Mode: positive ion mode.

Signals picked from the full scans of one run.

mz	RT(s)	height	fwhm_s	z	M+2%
470.249	684	7.9e0	5	-	-
579.279	685	3.5e1	6	-	-
165.993	685	1.2e1	5	-	-
100.016	685	7.1e0	4	-	-
139.994	686	3.4e1	4	-	-
287.632	686	1.0e1	6	-	-
140.996	687	1.3e1	6	-	-
102.130	687	7.1e0	3	-	-
102.515	687	5.1e0	4	-	-
182.984	688	3.2e1	4	-	-
100.013	688	1.2e1	6	-	-
413.206	688	6.1e0	7	-	-
113.971	688	4.1e1	3	-	-
112.521	688	1.9e1	8	-	-
497.306	688	1.4e1	4	-	-
243.885	688	1.2e1	4	-	-
115.969	689	2.2e1	13	-	-
561.284	689	1.2e1	4	-	-
223.991	689	1.1e1	5	-	-
114.019	689	6.1e0	3	-	-
333.253	690	2.1e1	4	-	-
145.954	690	1.0e1	3	-	-
169.992	691	8.1e0	4	-	-
167.988	691	6.1e0	5	-	-
158.962	691	3.1e1	3	-	-
165.987	691	7.5e0	5	-	-
479.308	692	3.6e1	5	-	-
109.027	692	5.1e0	6	-	-
110.020	693	3.2e1	10	-	-
128.956	694	2.2e1	4	-	-
579.287	694	2.2e1	6	-	-
112.523	694	1.5e1	8	-	-
185.991	694	1.2e1	3	-	-
287.623	694	5.1e0	3	-	-
143.965	695	2.6e1	12	-	-
115.971	696	2.7e1	6	-	-
111.521	696	2.4e1	5	-	-
141.001	696	1.7e1	11	-	-
488.260	696	1.4e1	4	-	-
100.016	697	1.1e1	5	-	-
337.284	697	1.4e1	4	-	-
479.301	698	3.2e1	4	-	-
111.524	698	3.0e1	39	-	-
288.629	698	6.1e0	5	-	-
130.973	698	2.3e1	4	-	-
201.015	698	1.5e1	5	-	-
507.282	699	1.8e1	4	-	-
110.023	699	3.2e1	8	-	-
112.519	699	1.5e1	11	-	-
111.981	699	1.2e1	3	-	-
412.211	699	1.0e1	3	-	-
167.986	699	7.1e0	5	-	-
100.011	700	1.1e1	8	-	-
117.965	700	1.1e1	12	-	-
102.096	701	2.0e1	5	-	-
145.955	701	1.2e1	5	-	-
158.965	701	3.3e1	3	-	-
165.988	701	1.4e1	5	-	-
523.348	701	7.1e0	5	-	-
529.253	701	7.1e0	5	-	-
279.243	702	2.1e1	10	-	-
354.280	702	1.6e1	3	-	-
124.969	702	6.1e0	3	-	-
113.967	702	4.6e1	7	-	-
130.968	703	1.8e1	10	-	-
100.016	703	1.1e1	5	-	-
100.963	703	5.1e0	5	-	-
115.968	704	2.6e1	7	-	-
172.001	704	5.1e0	8	-	-
569.226	704	5.1e0	4	-	-
137.966	705	1.0e1	3	-	-
496.335	706	2.0e1	4	-	-
337.280	706	1.4e1	4	-	-
139.992	707	4.3e1	17	-	-
158.015	707	7.1e0	7	-	-
114.018	707	6.7e0	4	-	-
102.036	707	6.1e0	3	-	-
111.523	708	3.4e1	11	-	-
336.265	708	5.2e0	5	-	-
141.000	709	2.1e1	9	-	-
201.012	709	2.0e1	5	-	-
158.967	709	4.1e1	19	-	-
110.020	709	3.1e1	7	-	-
140.954	709	8.1e0	8	-	-
115.970	710	2.3e1	4	-	-
291.888	710	6.1e0	2	-	-
201.016	710	1.7e1	5	-	-
102.130	710	6.1e0	5	-	-
102.507	711	5.1e0	4	-	-
102.038	711	4.9e0	3	-	-
243.889	712	1.5e1	7	-	-
261.230	712	5.1e0	5	-	-
112.519	712	2.0e1	8	-	-
165.994	712	1.9e1	6	-	-
572.444	712	1.6e1	4	-	-
113.020	713	2.3e1	14	-	-
130.974	713	1.4e1	5	-	-
101.509	713	7.1e0	3	-	-
107.073	713	7.1e0	11	-	-
158.010	713	9.1e0	6	-	-
178.999	713	7.1e0	4	-	-
125.968	713	6.8e0	6	-	-
130.007	714	7.1e0	2	-	-
468.390	714	1.4e1	5	-	-
137.966	714	8.2e0	5	-	-
101.011	714	6.0e0	8	-	-
126.976	714	5.1e0	5	-	-
415.316	715	2.1e1	3	-	-
547.389	715	5.1e0	4	-	-
445.322	716	4.5e1	4	-	-
313.245	716	3.8e1	5	-	-
101.074	716	1.0e1	9	-	-
107.080	716	5.1e0	6	-	-
424.366	716	3.6e1	4	-	-
102.093	716	1.5e1	7	-	-
397.350	717	1.0e1	4	1	-
542.438	717	8.1e0	3	-	-
114.968	718	6.1e0	4	-	-
245.874	718	5.1e0	5	-	-
100.014	719	1.6e1	15	-	-
503.366	719	1.2e1	2	-	-
125.973	719	1.3e1	7	-	-
438.394	719	8.1e0	4	-	-
313.918	719	8.1e0	5	-	-
112.522	720	2.5e1	4	-	-
455.369	720	1.1e1	4	-	-
138.986	720	9.1e0	8	-	-
114.018	720	9.1e0	4	-	-
149.965	720	8.1e0	3	-	-
155.002	720	2.2e1	6	-	-
100.016	720	1.3e1	12	-	-
397.340	720	1.2e1	3	-	-
153.962	720	1.0e1	5	-	-
579.292	721	2.0e1	3	-	-
468.404	721	1.4e1	4	-	-
137.967	721	9.1e0	5	-	-
113.018	721	2.2e1	4	-	-
402.300	721	2.1e1	7	-	-
108.966	722	6.1e0	3	-	-
245.895	723	1.1e1	5	-	-
159.976	723	6.1e0	5	-	-
130.969	723	1.5e1	11	-	-
262.147	723	7.1e0	5	-	-
102.135	723	5.1e0	3	-	-
130.021	723	5.1e0	4	-	-
393.326	724	1.2e1	6	-	-
511.389	724	8.1e0	7	-	-
128.957	724	2.3e1	8	-	-
441.354	724	1.2e1	5	-	-
149.955	724	5.7e0	3	-	-
143.961	725	3.0e1	4	-	-
112.518	725	1.9e1	6	-	-
117.964	725	1.8e1	6	-	-
112.972	725	9.4e0	6	-	-
165.992	726	1.5e1	7	-	-
313.244	726	2.9e1	8	-	-
396.337	726	2.8e1	4	-	-
101.073	726	1.6e1	11	-	-
367.328	726	1.2e1	7	-	-
178.996	726	1.0e1	7	-	-
114.021	726	6.1e0	3	-	-
113.020	727	2.2e1	6	-	-
144.988	727	1.2e1	7	-	-
101.014	727	7.1e0	4	-	-
113.968	728	4.5e1	21	-	-
184.993	728	3.7e1	7	-	-
415.306	728	2.8e1	3	-	-
349.303	728	1.9e1	8	-	-
140.958	728	1.2e1	14	-	-
352.318	728	1.0e1	4	-	-
153.965	728	9.1e0	5	-	-
100.959	728	7.1e0	5	-	-
154.992	729	2.6e1	6	-	-
441.374	729	1.6e1	3	-	-
358.256	729	1.2e1	4	-	-
522.362	729	3.8e1	5	-	-
158.968	729	3.1e1	10	-	-
424.369	729	3.0e1	8	-	-
112.521	729	1.9e1	10	-	-
100.019	729	8.1e0	5	-	-
102.129	729	6.1e0	3	-	-
497.357	730	3.8e1	9	-	-
396.343	730	3.1e1	3	-	-
454.390	730	2.5e1	4	-	-
327.259	730	1.6e1	5	-	-
445.321	730	3.4e1	4	-	-
449.289	730	6.1e0	3	-	-
522.353	731	4.3e1	7	1	-
459.341	731	1.2e1	6	-	-
380.339	731	4.6e1	7	-	-
145.958	731	1.8e1	5	-	-
454.300	732	2.3e1	5	-	-
182.978	733	3.3e1	6	-	-
139.027	733	9.0e0	5	-	-
327.255	733	1.3e1	4	-	-
110.522	734	7.8e0	4	-	-
165.992	734	1.7e1	3	-	-
493.306	734	5.5e0	5	-	-
117.966	735	9.1e0	11	-	-
183.971	735	8.1e0	7	-	-
337.293	735	6.1e0	3	-	-
287.254	735	5.1e0	6	-	-
125.965	735	1.1e1	6	-	-
102.093	736	1.3e1	4	-	-
142.995	736	1.2e1	9	-	-
102.511	736	5.7e0	3	-	-
165.990	737	2.0e1	6	-	-
101.014	737	5.1e0	5	-	-
130.970	738	1.0e1	6	-	-
167.999	738	5.1e0	5	-	-
115.968	738	2.6e1	42	-	-
306.899	738	6.1e0	5	-	-
371.299	739	2.3e1	3	-	-
449.294	739	6.1e0	3	-	-
114.973	739	6.1e0	10	-	-
458.344	739	5.1e0	3	-	-
113.017	740	2.0e1	9	-	-
195.989	740	5.1e0	2	-	-
115.971	740	2.4e1	10	-	-
405.267	741	5.1e0	3	-	-
110.022	742	3.6e1	48	-	-
182.967	742	3.1e1	2	-	-
159.983	742	8.6e0	4	-	-
349.307	742	8.1e0	4	-	-
183.962	742	7.1e0	5	-	-
143.967	742	3.8e1	27	-	-
158.967	742	3.4e1	3	-	-
140.999	742	3.0e1	12	-	-
144.990	742	9.2e0	7	-	-
125.969	743	1.3e1	7	-	-
167.998	743	6.1e0	5	-	-
243.890	743	2.1e1	6	-	-
144.980	743	1.0e1	8	-	-
101.510	744	8.1e0	4	-	-
182.975	744	3.8e1	4	-	-
243.896	744	1.2e1	5	-	-
100.962	744	7.7e0	5	-	-
141.002	745	2.5e1	5	-	-
110.523	745	7.1e0	9	-	-
158.009	745	9.1e0	4	-	-
113.018	746	2.8e1	7	-	-
137.967	746	1.3e1	8	-	-
142.998	746	1.1e1	4	-	-
156.992	746	8.8e0	3	-	-
102.509	746	6.8e0	10	-	-
201.017	746	1.2e1	9	-	-
140.962	747	1.7e1	10	-	-
165.993	747	1.7e1	9	-	-
149.032	747	1.4e1	3	-	-
524.365	747	7.1e0	3	-	-
102.129	748	1.3e1	3	-	-
153.968	748	1.0e1	4	-	-
184.992	748	4.2e1	14	-	-
279.164	749	7.8e0	8	-	-
101.008	749	6.1e0	4	-	-
100.014	750	1.5e1	14	-	-
340.356	750	1.4e1	4	-	-
313.918	750	1.0e1	3	-	-
124.963	750	8.1e0	7	-	-
102.100	751	9.1e0	6	-	-
149.968	751	8.3e0	4	-	-
125.975	751	8.1e0	4	-	-
117.963	751	1.2e1	5	-	-
301.144	751	9.1e0	4	-	-
171.989	751	5.1e0	3	-	-
128.955	752	1.8e1	15	-	-
114.978	752	7.1e0	4	-	-
186.986	752	2.3e1	5	-	-
429.322	752	1.5e1	3	-	-
468.393	752	1.5e1	5	-	-
101.014	752	1.2e1	3	-	-
201.012	753	1.5e1	5	-	-
115.972	753	2.5e1	3	-	-
102.127	753	6.1e0	6	-	-
114.017	754	1.1e1	4	-	-
142.990	754	1.1e1	4	-	-
102.509	754	5.1e0	5	-	-
113.968	755	4.4e1	14	-	-
165.990	755	1.7e1	4	-	-
256.917	755	8.1e0	4	-	-
151.982	755	6.1e0	5	-	-
276.063	755	5.1e0	3	-	-
258.898	756	7.1e0	6	-	-
154.972	757	1.2e1	3	-	-
284.917	757	9.1e0	7	-	-
183.966	757	6.1e0	7	-	-
149.027	758	2.6e1	5	-	-
468.406	758	2.0e1	4	-	-
128.952	759	1.4e1	5	-	-
117.966	759	1.3e1	6	-	-
169.979	759	7.1e0	8	-	-
108.965	759	9.1e0	3	-	-
243.895	760	2.6e1	3	-	-
100.013	760	1.5e1	2	-	-
223.993	760	2.5e1	8	-	-
205.089	760	7.4e0	3	-	-
141.001	761	3.0e1	12	-	-
429.331	761	2.4e1	5	-	-
509.287	761	1.3e1	4	-	-
201.011	761	1.3e1	5	-	-
101.072	761	1.0e1	6	-	-
108.025	761	5.1e0	4	-	-
113.970	761	3.9e1	10	-	-
183.977	762	1.5e1	4	-	-
125.969	762	1.3e1	10	-	-
102.095	762	1.0e1	4	-	-
111.984	762	1.0e1	4	-	-
109.520	762	5.1e0	4	-	-
113.018	763	2.6e1	7	-	-
112.975	763	8.1e0	4	-	-
241.888	763	3.3e1	5	-	-
473.353	763	2.3e1	3	-	-
149.028	763	2.2e1	4	-	-
154.976	764	2.4e1	6	-	-
137.970	764	1.4e1	3	-	-
102.100	764	5.1e0	2	-	-
495.408	765	7.1e0	7	-	-
112.965	766	8.1e0	3	-	-
182.974	766	4.6e1	9	-	-
102.508	766	5.1e0	5	-	-
424.366	767	1.2e1	4	-	-
101.014	767	1.1e1	5	-	-
556.446	767	6.1e0	5	-	-
158.965	767	2.7e1	5	-	-
243.889	767	2.2e1	7	-	-
496.421	767	5.1e0	3	-	-
337.281	768	3.0e1	7	-	-
128.955	768	1.3e1	4	-	-
113.969	768	3.5e1	41	-	-
115.970	768	2.8e1	14	-	-
468.400	768	1.8e1	4	-	-
102.095	768	1.1e1	9	-	-
100.016	769	1.8e1	4	-	-
223.991	769	2.3e1	6	-	-
101.513	769	1.0e1	12	-	-
385.292	770	1.7e1	7	-	-
183.971	770	5.3e0	6	-	-
115.968	770	3.5e1	5	-	-
430.333	770	8.1e0	5	-	-
101.018	770	7.6e0	5	-	-
167.988	770	5.1e0	4	-	-
385.305	771	2.1e1	4	-	-
110.023	771	3.4e1	19	-	-
154.994	771	2.4e1	4	-	-
102.513	771	8.1e0	3	-	-
113.517	771	5.1e0	4	-	-
156.992	772	1.3e1	4	-	-
143.967	772	4.5e1	5	-	-
140.963	772	2.6e1	3	-	-
314.906	772	5.1e0	4	-	-
154.966	773	1.5e1	13	-	-
144.984	773	8.9e0	3	-	-
182.968	774	3.4e1	3	-	-
109.524	774	5.2e0	4	-	-
223.998	775	2.7e1	10	-	-
201.012	775	1.1e1	6	-	-
285.913	775	5.9e0	5	-	-
101.075	775	1.4e1	10	-	-
146.991	775	5.1e0	5	-	-
128.958	776	1.3e1	5	-	-
102.091	776	9.1e0	4	-	-
184.995	776	4.6e1	8	-	-
102.128	776	6.8e0	3	-	-
223.993	777	2.5e1	8	-	-
153.963	777	9.1e0	5	-	-
149.028	777	6.1e0	5	-	-
179.996	777	5.7e0	5	-	-
158.026	777	5.1e0	3	-	-
143.965	778	4.5e1	4	-	-
195.997	778	9.1e0	3	-	-
243.897	778	2.5e1	3	-	-
142.995	778	1.6e1	5	-	-
110.523	779	8.1e0	7	-	-
267.895	779	5.1e0	3	-	-
101.511	779	1.2e1	6	-	-
430.326	780	5.1e0	5	-	-
107.071	780	5.1e0	2	-	-
100.018	780	1.7e1	4	-	-
125.972	780	1.5e1	5	-	-
101.011	780	1.1e1	13	-	-
149.963	780	6.3e0	3	-	-
111.521	781	3.7e1	5	-	-
145.967	781	1.8e1	5	-	-
112.967	781	7.1e0	3	-	-
102.509	781	5.1e0	3	-	-
102.097	781	1.0e1	4	-	-
142.959	781	6.1e0	4	-	-
215.901	782	6.1e0	3	-	-
108.030	783	5.1e0	4	-	-
223.997	783	3.0e1	5	-	-
115.969	784	2.6e1	9	-	-
473.346	784	6.1e0	4	-	-
142.999	784	1.1e1	5	-	-
100.966	784	5.1e0	7	-	-
101.073	785	1.9e1	5	-	-
124.963	785	8.1e0	8	-	-
155.992	785	7.1e0	4	-	-
101.512	786	9.1e0	4	-	-
110.518	786	6.9e0	3	-	-
108.962	786	6.1e0	11	-	-
